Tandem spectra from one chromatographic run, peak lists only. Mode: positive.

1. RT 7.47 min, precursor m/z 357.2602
pk 357.2608 100, pk 341.2335 8, pk 306.9918 9, pk 296.2968 19, pk 284.1020 8, pk 166.0014 9, pk 156.0701 8, pk 144.0795 10, pk 135.0023 8, pk 99.0778 9

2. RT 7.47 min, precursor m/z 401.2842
pk 401.2866 100, pk 399.3045 8, pk 381.9990 8, pk 297.2938 17, pk 296.2942 27, pk 284.9202 8, pk 194.9542 9, pk 142.0892 9, pk 129.0990 9, pk 81.0732 8

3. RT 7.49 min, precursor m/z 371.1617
pk 371.1639 100, pk 323.1481 10, pk 321.1465 11, pk 268.3017 10, pk 217.0150 10, pk 212.1225 11, pk 194.0781 10, pk 191.1564 12, pk 160.0019 10, pk 142.0655 11

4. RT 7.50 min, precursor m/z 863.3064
pk 624.0325 4, pk 623.0224 12, pk 622.0276 100, pk 397.2152 4, pk 371.1849 6, pk 243.2851 6, pk 242.2827 47, pk 164.9428 4

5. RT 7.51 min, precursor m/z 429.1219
pk 427.1320 26, pk 406.1738 14, pk 373.1566 17, pk 372.1619 20, pk 371.1612 100, pk 366.8556 13, pk 247.1317 13, pk 185.1062 14, pk 120.0859 12, pk 108.0952 15

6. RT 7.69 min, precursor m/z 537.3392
pk 537.3381 100, pk 535.3362 4, pk 411.2476 3, pk 313.1598 3, pk 287.1525 3, pk 199.0938 3, pk 157.0485 3, pk 156.0883 3, pk 129.0999 3, pk 82.9491 3

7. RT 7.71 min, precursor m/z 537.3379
pk 537.3390 100, pk 535.3207 11, pk 534.3966 15, pk 421.2318 23, pk 343.2785 10, pk 325.1597 10, pk 282.2757 16, pk 255.0285 10, pk 242.0795 11, pk 149.0928 10

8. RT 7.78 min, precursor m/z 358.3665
pk 358.3641 100, pk 340.4061 8, pk 340.3578 17, pk 261.1506 7, pk 235.1549 8, pk 197.0917 7, pk 138.0380 7, pk 110.0801 10, pk 106.0883 11, pk 88.0785 10

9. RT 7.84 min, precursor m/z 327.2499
pk 327.2496 100, pk 270.9423 4, pk 186.2203 22, pk 185.1169 5, pk 184.9871 4, pk 184.2048 4, pk 157.0609 3, pk 149.1315 4, pk 130.0653 4, pk 97.0130 4

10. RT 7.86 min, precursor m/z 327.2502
pk 327.2497 100, pk 318.6754 10, pk 224.0885 9, pk 210.0465 10, pk 187.2246 15, pk 186.2227 34, pk 184.2067 10, pk 157.1033 12, pk 129.0728 12, pk 124.1121 9

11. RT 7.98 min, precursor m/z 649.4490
pk 649.4488 100, pk 635.2908 5, pk 597.2351 5, pk 579.2260 7, pk 525.1752 4, pk 523.1633 4, pk 337.0195 6, pk 213.1683 4, pk 137.0984 3, pk 134.0914 4

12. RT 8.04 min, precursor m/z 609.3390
pk 609.3398 100, pk 607.1277 1, pk 606.4268 2, pk 344.9745 1, pk 313.1631 1, pk 270.9751 1, pk 262.1471 1, pk 179.1377 1, pk 161.0949 1, pk 130.0751 1

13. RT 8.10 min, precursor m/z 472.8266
pk 437.2487 28, pk 419.2318 31, pk 375.1989 26, pk 325.3072 41, pk 289.1590 36, pk 261.1285 37, pk 221.1371 23, pk 133.0847 100, pk 119.0858 22, pk 89.0631 40

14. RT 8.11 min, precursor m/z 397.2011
pk 397.2068 16, pk 379.2181 19, pk 355.1541 100, pk 340.1582 14, pk 334.3391 15, pk 271.9330 14, pk 194.1472 14, pk 190.1242 15, pk 149.1217 14, pk 93.0598 16

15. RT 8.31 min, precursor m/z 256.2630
pk 256.2610 100, pk 254.1909 11, pk 185.1086 8, pk 169.0911 7, pk 122.9696 7, pk 122.0982 7, pk 120.0843 7, pk 116.1060 8, pk 102.0924 8, pk 95.0881 7

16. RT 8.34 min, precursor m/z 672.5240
pk 672.5225 18, pk 460.2820 21, pk 459.2782 49, pk 415.2441 8, pk 221.1363 15, pk 203.1291 8, pk 178.1135 16, pk 177.1115 53, pk 133.0861 100, pk 89.0605 30

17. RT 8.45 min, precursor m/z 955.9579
pk 952.5845 8, pk 660.2831 6, pk 639.3151 12, pk 638.3084 40, pk 637.3054 100, pk 582.2418 36, pk 581.2410 65, pk 526.1805 13, pk 525.1790 7, pk 393.0831 13

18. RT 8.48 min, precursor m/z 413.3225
pk 413.3214 100, pk 408.6634 10, pk 355.0832 10, pk 265.9784 10, pk 175.0658 10, pk 158.9926 11, pk 104.9785 13, pk 103.0424 12, pk 95.0882 13, pk 84.0918 16

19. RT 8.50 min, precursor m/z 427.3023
pk 427.3021 100, pk 385.1216 5, pk 349.1931 6, pk 329.0606 6, pk 297.2276 6, pk 264.1725 5, pk 256.1407 6, pk 233.0715 6, pk 186.8901 5, pk 133.1020 5

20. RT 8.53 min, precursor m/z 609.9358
pk 607.4106 87, pk 429.2895 59, pk 331.2122 46, pk 310.3093 70, pk 282.2800 51, pk 209.1055 49, pk 176.0722 63, pk 117.0923 100, pk 115.0785 44, pk 107.0488 51

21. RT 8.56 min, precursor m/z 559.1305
pk 559.1318 100, pk 357.0661 35, pk 301.2177 32, pk 301.0572 20, pk 288.0089 29, pk 287.0118 32, pk 285.0089 26, pk 227.0404 27, pk 225.0463 20, pk 223.0647 53

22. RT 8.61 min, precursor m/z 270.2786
pk 270.2779 100, pk 260.1140 8, pk 230.1340 19, pk 201.0860 9, pk 181.1036 9, pk 172.0855 12, pk 156.1753 9, pk 148.0885 15, pk 124.0872 9, pk 83.0614 11

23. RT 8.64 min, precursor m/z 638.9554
pk 637.3378 77, pk 581.2623 70, pk 581.2457 44, pk 389.2501 51, pk 353.1854 90, pk 310.3058 66, pk 297.1297 34, pk 175.1309 46, pk 165.0309 93, pk 117.0909 100

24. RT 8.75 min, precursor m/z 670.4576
pk 670.4575 100, pk 623.4918 3, pk 505.3407 4, pk 447.2968 3, pk 429.2849 4, pk 371.2435 4, pk 291.2181 8, pk 233.1792 5, pk 175.1356 5, pk 117.0922 7

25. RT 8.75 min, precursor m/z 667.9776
pk 665.4466 29, pk 622.0289 77, pk 535.8193 27, pk 389.2539 40, pk 331.2001 34, pk 313.1949 28, pk 255.1574 49, pk 233.1749 54, pk 175.1321 100, pk 117.0921 71

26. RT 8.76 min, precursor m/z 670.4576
pk 670.4576 100, pk 630.4103 3, pk 622.0314 5, pk 621.4149 3, pk 447.2930 5, pk 233.1747 4, pk 175.1339 6, pk 117.0931 13, pk 90.0662 3, pk 89.0635 6

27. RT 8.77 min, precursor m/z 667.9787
pk 622.0344 100, pk 447.2897 34, pk 429.2900 28, pk 415.2525 27, pk 313.1956 25, pk 233.1770 41, pk 175.0928 30, pk 117.0919 61, pk 115.0759 55, pk 99.0824 36

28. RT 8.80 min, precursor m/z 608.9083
pk 591.3800 19, pk 588.8854 30, pk 588.3849 77, pk 559.8679 23, pk 559.3615 22, pk 310.3095 20, pk 261.1722 25, pk 157.1236 21, pk 117.0933 32, pk 87.0446 100

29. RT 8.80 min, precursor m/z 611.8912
pk 611.8880 100, pk 610.3848 8, pk 609.3381 19, pk 591.3714 8, pk 588.8866 9, pk 588.3870 14, pk 282.2996 9, pk 282.2725 8, pk 203.1301 12, pk 87.0467 20

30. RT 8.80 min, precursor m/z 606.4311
pk 604.4127 21, pk 591.3719 15, pk 561.3823 10, pk 248.1111 10, pk 203.1332 21, pk 177.1237 12, pk 175.1339 13, pk 145.0826 13, pk 117.0914 14, pk 87.0456 100

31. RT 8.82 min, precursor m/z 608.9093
pk 592.3715 39, pk 588.8884 48, pk 588.3871 100, pk 559.8769 43, pk 515.3170 39, pk 417.2430 54, pk 341.1893 55, pk 282.2771 38, pk 204.1307 38, pk 87.0454 84

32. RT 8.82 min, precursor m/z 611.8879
pk 611.8904 100, pk 609.3363 44, pk 588.8840 20, pk 588.3783 32, pk 457.2815 20, pk 285.0092 18, pk 283.2800 17, pk 184.8846 16, pk 99.0858 16, pk 87.0459 16

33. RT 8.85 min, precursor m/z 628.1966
pk 359.0280 20, pk 356.0701 54, pk 355.0702 100, pk 301.0607 27, pk 299.0619 61, pk 285.0080 40, pk 225.0438 31, pk 224.0644 24, pk 223.0635 60, pk 167.0558 22

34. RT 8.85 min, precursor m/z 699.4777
pk 699.4757 100, pk 545.3609 3, pk 389.2665 3, pk 389.2422 5, pk 313.1989 5, pk 234.1792 4, pk 215.1441 4, pk 186.1217 3, pk 175.1310 2, pk 117.0904 5

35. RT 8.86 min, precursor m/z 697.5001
pk 545.3672 38, pk 506.3562 28, pk 331.2087 25, pk 313.1946 29, pk 233.1750 50, pk 186.1205 27, pk 176.1401 26, pk 175.1334 50, pk 117.0911 100, pk 102.0682 25

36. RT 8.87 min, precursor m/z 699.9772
pk 699.9777 100, pk 698.4655 5, pk 447.2935 5, pk 389.2504 4, pk 311.2944 8, pk 233.1744 6, pk 186.1267 5, pk 175.1316 4, pk 117.0915 9, pk 115.0766 4

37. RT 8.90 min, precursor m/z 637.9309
pk 617.9009 73, pk 617.4082 47, pk 399.2365 31, pk 360.2420 27, pk 341.1927 39, pk 261.1755 30, pk 255.1621 36, pk 203.1303 34, pk 117.0914 32, pk 87.0475 100

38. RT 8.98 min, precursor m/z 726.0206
pk 551.5128 22, pk 505.3308 25, pk 389.2476 28, pk 313.1992 22, pk 291.2141 25, pk 233.1735 37, pk 186.1260 43, pk 175.1341 64, pk 118.0948 27, pk 117.0926 100

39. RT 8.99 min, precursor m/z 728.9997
pk 729.0008 100, pk 727.4878 17, pk 390.2478 4, pk 371.2419 4, pk 313.1969 5, pk 291.2189 4, pk 215.1478 4, pk 175.1350 5, pk 157.1064 7, pk 117.0917 13

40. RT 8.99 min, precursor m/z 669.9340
pk 669.9335 100, pk 649.4155 4, pk 647.4244 5, pk 646.9255 10, pk 646.4319 17, pk 622.0358 4, pk 533.3250 6, pk 399.2397 5, pk 359.2083 5, pk 87.0464 26

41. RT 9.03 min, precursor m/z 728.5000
pk 728.4985 100, pk 545.3573 7, pk 505.3337 10, pk 447.2920 7, pk 389.2592 7, pk 233.1756 7, pk 223.0701 6, pk 175.1340 11, pk 157.1265 6, pk 117.0919 11

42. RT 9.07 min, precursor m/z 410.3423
pk 410.3443 24, pk 298.2155 100, pk 282.2705 7, pk 238.8502 11, pk 196.1340 8, pk 187.1685 9, pk 150.0889 8, pk 133.0630 9, pk 116.0731 7, pk 109.1027 9

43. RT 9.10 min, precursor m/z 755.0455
pk 603.4097 22, pk 371.2369 25, pk 299.0648 28, pk 291.2146 29, pk 234.1741 26, pk 233.1777 28, pk 215.1473 23, pk 186.1263 31, pk 175.1332 77, pk 117.0922 100

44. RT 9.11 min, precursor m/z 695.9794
pk 675.9667 53, pk 675.4553 45, pk 533.3342 48, pk 515.3248 44, pk 475.2888 38, pk 417.2473 57, pk 261.1691 44, pk 203.1295 76, pk 145.0842 46, pk 87.0484 100

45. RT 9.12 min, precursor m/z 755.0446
pk 621.4186 30, pk 563.3839 38, pk 389.2472 29, pk 371.2494 32, pk 234.1815 31, pk 233.1782 55, pk 186.1270 57, pk 175.1358 92, pk 117.0926 100, pk 87.0486 37

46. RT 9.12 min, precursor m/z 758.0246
pk 758.0262 100, pk 756.5157 11, pk 313.2006 6, pk 291.2228 7, pk 281.0469 5, pk 233.1756 6, pk 186.1243 6, pk 176.1373 5, pk 175.1347 10, pk 117.0913 23

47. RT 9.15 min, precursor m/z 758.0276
pk 758.0308 100, pk 756.5176 20, pk 755.5179 8, pk 737.5161 10, pk 331.2120 10, pk 233.1721 8, pk 195.0059 9, pk 186.1293 10, pk 175.1383 9, pk 149.0495 8

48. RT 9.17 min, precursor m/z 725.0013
pk 704.4783 15, pk 475.2968 11, pk 341.1930 15, pk 261.1682 22, pk 203.1303 15, pk 200.1252 30, pk 157.1248 12, pk 117.0928 19, pk 99.0812 13, pk 87.0468 100

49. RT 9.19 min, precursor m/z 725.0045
pk 705.4836 21, pk 704.9885 44, pk 704.4743 28, pk 649.4260 22, pk 417.2411 21, pk 261.1734 42, pk 203.1310 87, pk 200.1264 31, pk 117.0938 26, pk 87.0466 100

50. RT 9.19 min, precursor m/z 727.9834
pk 727.9836 100, pk 704.9839 13, pk 704.4705 6, pk 675.9589 4, pk 533.3334 4, pk 417.2487 6, pk 261.1754 5, pk 203.1316 8, pk 200.1300 5, pk 87.0473 12

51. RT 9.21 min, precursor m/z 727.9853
pk 727.9831 100, pk 704.9813 9, pk 704.4744 14, pk 475.2917 9, pk 261.1759 11, pk 203.1288 11, pk 197.1201 9, pk 145.0913 8, pk 88.0516 8, pk 87.0452 12

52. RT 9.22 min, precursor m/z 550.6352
pk 550.6371 100, pk 506.5355 4, pk 297.3044 3, pk 297.2633 4, pk 296.2965 4, pk 282.2863 5, pk 268.2734 3, pk 184.8978 3, pk 107.9400 3, pk 88.0466 3

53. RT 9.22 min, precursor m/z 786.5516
pk 786.5488 100, pk 505.3449 5, pk 447.2904 5, pk 389.2642 5, pk 313.2025 8, pk 233.1797 9, pk 201.1145 4, pk 195.0053 8, pk 175.1364 12, pk 117.0939 11

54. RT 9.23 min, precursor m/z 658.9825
pk 656.7631 59, pk 640.9390 72, pk 613.4242 62, pk 482.3842 61, pk 371.2422 100, pk 285.1666 65, pk 245.1054 62, pk 227.1078 71, pk 185.1092 63, pk 176.0670 84

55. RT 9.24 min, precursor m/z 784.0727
pk 447.2950 27, pk 389.2566 51, pk 313.2067 25, pk 291.2207 58, pk 233.1756 75, pk 215.1464 33, pk 186.1253 30, pk 175.1362 86, pk 117.0931 100, pk 115.0777 35

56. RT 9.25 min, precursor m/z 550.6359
pk 550.6378 100, pk 515.4172 3, pk 420.0892 3, pk 356.1758 3, pk 337.1053 4, pk 296.1501 3, pk 208.1667 3, pk 151.1556 3, pk 112.1247 3, pk 109.1016 3

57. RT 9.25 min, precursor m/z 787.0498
pk 787.0532 100, pk 785.5353 14, pk 545.3826 6, pk 313.2036 7, pk 215.1481 6, pk 195.0054 10, pk 186.1236 11, pk 175.1341 12, pk 117.0916 16, pk 115.0822 7

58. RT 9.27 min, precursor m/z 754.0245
pk 733.9988 30, pk 733.4951 64, pk 592.3848 42, pk 475.2916 33, pk 261.1730 40, pk 203.1319 54, pk 200.1229 50, pk 175.1356 42, pk 145.0896 29, pk 87.0467 100

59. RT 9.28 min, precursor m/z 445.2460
pk 445.2461 100, pk 443.3335 36, pk 443.1453 25, pk 403.1602 20, pk 400.2173 16, pk 399.2378 27, pk 342.2118 16, pk 200.9758 15, pk 184.8884 18, pk 123.0816 17

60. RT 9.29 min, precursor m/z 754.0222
pk 733.9996 16, pk 733.4949 42, pk 533.3381 15, pk 261.1721 23, pk 233.1731 21, pk 203.1302 19, pk 145.0878 23, pk 117.0939 38, pk 115.0763 17, pk 87.0469 100

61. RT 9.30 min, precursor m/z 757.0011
pk 756.9997 100, pk 747.4991 5, pk 734.4898 5, pk 733.9979 8, pk 733.4932 4, pk 475.2871 5, pk 341.1974 8, pk 203.1299 9, pk 200.1203 7, pk 87.0471 7

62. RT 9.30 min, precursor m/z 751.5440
pk 707.4642 24, pk 417.2470 37, pk 261.1742 30, pk 229.1500 25, pk 203.1298 100, pk 200.1192 26, pk 175.1332 32, pk 145.0860 53, pk 117.0907 46, pk 87.0461 82

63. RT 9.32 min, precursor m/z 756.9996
pk 757.0034 100, pk 734.4913 18, pk 733.5070 22, pk 710.4828 8, pk 591.3835 8, pk 476.2977 10, pk 475.2909 11, pk 203.1313 22, pk 117.0899 10, pk 87.0467 12

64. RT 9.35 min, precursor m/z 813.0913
pk 389.2520 24, pk 313.2023 30, pk 255.1548 25, pk 233.1757 45, pk 215.1508 30, pk 193.1452 20, pk 186.1237 47, pk 175.1356 90, pk 117.0923 100, pk 101.0986 19

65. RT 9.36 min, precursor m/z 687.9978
pk 686.4444 81, pk 685.4218 54, pk 679.4547 57, pk 662.4598 52, pk 344.7789 60, pk 302.8278 54, pk 215.1616 76, pk 190.9028 82, pk 157.1214 100, pk 115.0788 63

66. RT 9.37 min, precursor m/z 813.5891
pk 563.3912 20, pk 389.2573 29, pk 313.2040 23, pk 244.1655 28, pk 233.1753 32, pk 215.1513 23, pk 186.1275 54, pk 175.1359 47, pk 117.0941 100, pk 99.0813 20

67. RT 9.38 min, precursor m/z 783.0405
pk 779.5593 34, pk 593.5509 35, pk 475.2871 40, pk 341.1934 32, pk 229.1467 44, pk 203.1301 44, pk 200.1240 43, pk 145.0863 100, pk 117.0910 33, pk 87.0459 38

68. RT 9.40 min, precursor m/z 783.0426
pk 763.0150 20, pk 762.5276 20, pk 475.2915 18, pk 261.1729 21, pk 233.1776 16, pk 203.1294 47, pk 200.1260 20, pk 166.1260 15, pk 117.0936 27, pk 87.0463 100

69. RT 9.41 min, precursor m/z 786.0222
pk 786.0203 100, pk 765.5030 7, pk 763.0219 9, pk 762.5077 8, pk 533.3342 8, pk 261.1727 9, pk 233.1805 7, pk 203.1317 15, pk 195.0056 7, pk 87.0452 24

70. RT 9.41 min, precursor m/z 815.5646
pk 815.5703 100, pk 719.5051 12, pk 622.4333 15, pk 487.3297 9, pk 447.2931 10, pk 291.2213 10, pk 255.1621 11, pk 175.1342 21, pk 117.0925 20, pk 115.0768 9

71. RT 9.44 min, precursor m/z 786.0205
pk 786.0237 100, pk 783.2028 10, pk 763.5299 14, pk 762.5121 14, pk 707.4554 9, pk 255.1610 9, pk 203.1285 17, pk 200.1206 15, pk 195.0031 13, pk 87.0470 18

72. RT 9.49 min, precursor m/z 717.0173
pk 714.5299 72, pk 713.5232 92, pk 429.2863 57, pk 273.2106 61, pk 233.1744 78, pk 216.1013 52, pk 215.1651 69, pk 158.1295 76, pk 157.1246 62, pk 101.1033 100

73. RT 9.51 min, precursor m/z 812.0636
pk 475.2901 32, pk 457.2793 33, pk 319.2162 36, pk 261.1736 31, pk 204.1363 35, pk 203.1297 52, pk 200.1240 43, pk 175.1367 32, pk 117.0910 54, pk 87.0461 100

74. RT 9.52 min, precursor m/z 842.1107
pk 429.2875 30, pk 371.2387 30, pk 331.2257 27, pk 291.2180 30, pk 233.1729 48, pk 231.1562 21, pk 186.1241 21, pk 175.1360 67, pk 117.0932 100, pk 97.9343 21

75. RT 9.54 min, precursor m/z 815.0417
pk 815.0449 100, pk 475.2923 7, pk 417.2424 7, pk 341.1936 8, pk 261.1671 7, pk 229.1477 8, pk 203.1269 22, pk 200.1239 11, pk 157.1263 8, pk 87.0477 11

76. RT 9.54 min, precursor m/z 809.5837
pk 765.5004 29, pk 533.3414 28, pk 399.2390 36, pk 359.2032 27, pk 341.1968 33, pk 203.1275 66, pk 200.1202 44, pk 175.1342 41, pk 117.0921 28, pk 87.0475 100

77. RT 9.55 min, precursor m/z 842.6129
pk 389.2554 28, pk 313.2092 23, pk 233.1280 25, pk 186.1233 46, pk 175.1362 50, pk 145.0860 24, pk 118.0954 29, pk 117.0922 100, pk 115.0762 35, pk 99.0805 37

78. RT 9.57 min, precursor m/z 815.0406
pk 815.0414 100, pk 792.0436 21, pk 791.5463 18, pk 591.3678 19, pk 533.3350 15, pk 418.2520 26, pk 358.2021 15, pk 261.1661 38, pk 146.0982 19, pk 115.0796 15

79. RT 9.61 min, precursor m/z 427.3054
pk 427.3033 100, pk 303.2024 11, pk 274.0586 11, pk 216.9258 10, pk 176.0743 12, pk 175.0408 11, pk 174.0245 11, pk 167.1007 11, pk 161.0230 10, pk 125.0960 12

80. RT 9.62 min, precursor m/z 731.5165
pk 728.4779 55, pk 710.9999 36, pk 430.3834 42, pk 233.1785 39, pk 215.1619 38, pk 204.0639 36, pk 203.1291 33, pk 195.1472 34, pk 157.1218 100, pk 97.0646 33

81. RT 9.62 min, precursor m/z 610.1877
pk 418.9981 32, pk 357.0712 29, pk 356.0746 36, pk 355.0708 100, pk 299.0635 78, pk 285.0106 41, pk 281.0542 26, pk 239.0971 40, pk 221.0843 30, pk 149.0462 22

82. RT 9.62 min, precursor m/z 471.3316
pk 471.3324 100, pk 469.3699 9, pk 426.3020 9, pk 401.2338 9, pk 371.1658 11, pk 209.0436 9, pk 151.1470 10, pk 137.0901 9, pk 109.0771 10, pk 82.9461 9

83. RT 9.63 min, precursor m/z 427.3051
pk 427.3043 100, pk 371.1658 21, pk 328.1476 17, pk 274.7007 16, pk 262.1395 15, pk 245.1623 18, pk 184.8858 15, pk 107.9670 17, pk 96.9256 18, pk 80.9468 18

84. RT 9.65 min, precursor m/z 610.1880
pk 418.9988 24, pk 357.0707 18, pk 356.0713 34, pk 355.0712 100, pk 299.0622 43, pk 285.0110 36, pk 240.0960 23, pk 239.0969 43, pk 167.0561 29, pk 149.0458 19

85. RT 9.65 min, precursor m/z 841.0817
pk 765.5092 26, pk 319.2130 58, pk 261.1686 75, pk 233.1748 52, pk 203.1287 94, pk 200.1254 30, pk 175.1331 30, pk 157.1199 53, pk 117.0909 37, pk 87.0465 100

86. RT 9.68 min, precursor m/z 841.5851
pk 515.3364 29, pk 371.2362 26, pk 229.1485 26, pk 203.1285 50, pk 175.1369 25, pk 145.0879 40, pk 117.0908 83, pk 115.0795 50, pk 88.0555 25, pk 87.0467 100

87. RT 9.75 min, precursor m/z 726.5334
pk 682.4776 17, pk 681.4717 9, pk 413.3337 16, pk 267.2692 7, pk 135.0800 14, pk 129.0558 20, pk 120.0920 17, pk 119.0870 100, pk 111.0457 16, pk 107.0889 8

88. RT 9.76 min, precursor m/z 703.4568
pk 703.4537 100, pk 700.1160 14, pk 561.5744 14, pk 514.9477 12, pk 212.1098 15, pk 203.1250 12, pk 176.1364 12, pk 158.1274 12, pk 121.0927 12, pk 111.0444 14

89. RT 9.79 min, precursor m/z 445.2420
pk 445.2433 100, pk 443.3306 28, pk 400.2436 11, pk 399.2348 40, pk 356.7805 11, pk 310.6828 11, pk 283.1796 12, pk 277.1007 13, pk 199.0709 18, pk 135.0608 11

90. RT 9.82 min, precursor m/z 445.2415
pk 445.2401 100, pk 443.3303 20, pk 443.2983 16, pk 400.2497 10, pk 399.2353 27, pk 341.1958 13, pk 216.9194 9, pk 184.9799 9, pk 82.9513 9, pk 80.9520 10

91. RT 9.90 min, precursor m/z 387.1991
pk 387.1982 100, pk 385.2533 22, pk 378.0902 15, pk 341.2016 41, pk 283.1549 24, pk 184.8898 33, pk 133.9447 16, pk 123.9443 17, pk 107.9675 16, pk 80.9483 15

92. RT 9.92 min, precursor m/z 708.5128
pk 664.4559 34, pk 663.4565 70, pk 609.3981 11, pk 608.3962 47, pk 607.3904 100, pk 552.3328 43, pk 551.3292 90, pk 496.2704 25, pk 495.2671 99, pk 439.2039 15

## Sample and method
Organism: Staphylococcus aureus
MS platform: maxis
Preparation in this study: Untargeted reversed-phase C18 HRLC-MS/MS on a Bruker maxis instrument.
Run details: medium: RPMI
Data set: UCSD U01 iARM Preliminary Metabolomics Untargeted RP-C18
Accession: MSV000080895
